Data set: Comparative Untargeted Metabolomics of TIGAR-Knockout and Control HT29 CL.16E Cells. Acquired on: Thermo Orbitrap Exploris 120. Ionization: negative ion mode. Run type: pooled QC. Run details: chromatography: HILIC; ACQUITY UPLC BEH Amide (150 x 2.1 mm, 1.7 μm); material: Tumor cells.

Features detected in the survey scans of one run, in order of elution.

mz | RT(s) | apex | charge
412.1194 | 38 | 1.6e5 | -
548.0656 | 38 | 1.6e5 | 1
505.1330 | 38 | 1.5e5 | -
393.0442 | 38 | 1.5e5 | -
593.1369 | 38 | 1.5e5 | -
470.0298 | 38 | 1.2e5 | -
609.1329 | 38 | 1.2e5 | -
396.1456 | 39 | 5.6e5 | 1
410.1614 | 39 | 4.9e5 | 1
839.4853 | 39 | 2.3e5 | 1
391.2712 | 39 | 1.9e5 | -
529.1251 | 39 | 1.6e5 | -
545.1205 | 39 | 1.4e5 | -
815.4858 | 39 | 5.1e5 | 1
797.5329 | 39 | 3.7e5 | 1
1020.4903 | 39 | 2.1e5 | 1
789.4705 | 39 | 1.8e5 | 1
509.9858 | 39 | 1.5e5 | -
481.1073 | 39 | 1.3e5 | -
974.5061 | 39 | 5.8e5 | 1
950.4791 | 39 | 3.6e5 | 1
878.4783 | 39 | 2.3e5 | 1
966.4526 | 39 | 1.4e5 | -
652.1555 | 39 | 1.3e5 | -
432.2516 | 39 | 1.2e5 | -
769.5021 | 40 | 6.7e5 | 1
765.4704 | 40 | 5.7e5 | 1
920.4691 | 40 | 3.4e5 | 1
876.4626 | 40 | 3.4e5 | 1
946.4736 | 40 | 1.8e5 | 1
892.4399 | 40 | 1.4e5 | -
948.4870 | 40 | 1.4e5 | 1
483.1704 | 40 | 1.2e5 | -
771.5171 | 40 | 7.5e5 | 1
759.5175 | 40 | 4.5e5 | 1
767.4853 | 40 | 3.1e5 | 1
731.4866 | 40 | 2.9e5 | 1
830.4789 | 40 | 2.9e5 | 1
741.4703 | 40 | 2.5e5 | -
900.4927 | 40 | 1.2e5 | 1
474.2622 | 41 | 5.7e5 | -
743.4858 | 41 | 5.0e5 | 1
778.5131 | 41 | 4.0e5 | 1
776.4975 | 41 | 3.6e5 | 1
858.5107 | 41 | 2.2e5 | 1
846.4541 | 41 | 1.1e5 | -
456.0366 | 41 | 4.1e5 | 1
503.0802 | 41 | 2.6e5 | -
691.4551 | 41 | 2.3e5 | 1
472.0106 | 41 | 1.5e5 | -
476.2781 | 41 | 5.4e5 | 1
424.0427 | 41 | 2.5e5 | 1
425.1229 | 41 | 2.4e5 | 1
446.2309 | 41 | 2.3e5 | 1
495.1515 | 41 | 1.7e5 | -
742.4758 | 41 | 1.7e5 | -
445.0748 | 41 | 1.2e5 | 1
448.2468 | 41 | 1.1e5 | -
527.9965 | 42 | 1.7e5 | 1
427.0315 | 42 | 1.2e5 | -
708.3195 | 42 | 2.6e5 | 1
774.5029 | 42 | 2.0e5 | 1
788.5236 | 42 | 1.9e5 | 1
750.5100 | 42 | 1.9e5 | 1
762.5068 | 42 | 1.9e5 | 1
709.3721 | 42 | 1.4e5 | 1
764.5241 | 42 | 1.4e5 | -
776.5258 | 42 | 1.3e5 | 1
790.5431 | 42 | 1.1e5 | -
663.3879 | 42 | 5.4e5 | 1
748.4900 | 42 | 2.2e5 | 1
421.1448 | 42 | 1.8e5 | 1
518.0914 | 43 | 5.9e5 | 1
482.1753 | 43 | 2.5e5 | -
406.1976 | 43 | 1.6e5 | 1
396.2420 | 43 | 1.3e5 | 1
635.3567 | 43 | 2.2e5 | 1
637.3720 | 43 | 1.2e5 | 1
742.5058 | 43 | 1.2e5 | -
715.4914 | 44 | 1.1e5 | -
419.2566 | 44 | 2.4e5 | 1
417.2408 | 44 | 1.1e5 | -
449.0527 | 44 | 3.8e5 | 1
391.2252 | 44 | 1.5e5 | 1
716.4631 | 45 | 1.4e5 | -
795.5074 | 45 | 2.7e5 | 1
775.5486 | 45 | 2.7e5 | 1
743.4857 | 45 | 2.6e5 | -
733.5021 | 45 | 2.4e5 | 1
769.5010 | 45 | 2.4e5 | 1
832.4984 | 45 | 1.5e5 | -
771.5169 | 45 | 1.5e5 | 1
761.5332 | 45 | 1.2e5 | 1
717.4707 | 45 | 7.5e5 | -
671.3121 | 45 | 2.3e5 | 1
482.2943 | 46 | 6.0e5 | 1
406.0574 | 46 | 2.8e5 | 1
953.5734 | 46 | 1.3e5 | 1
691.4553 | 46 | 4.5e5 | 1
627.3134 | 46 | 1.4e5 | 1
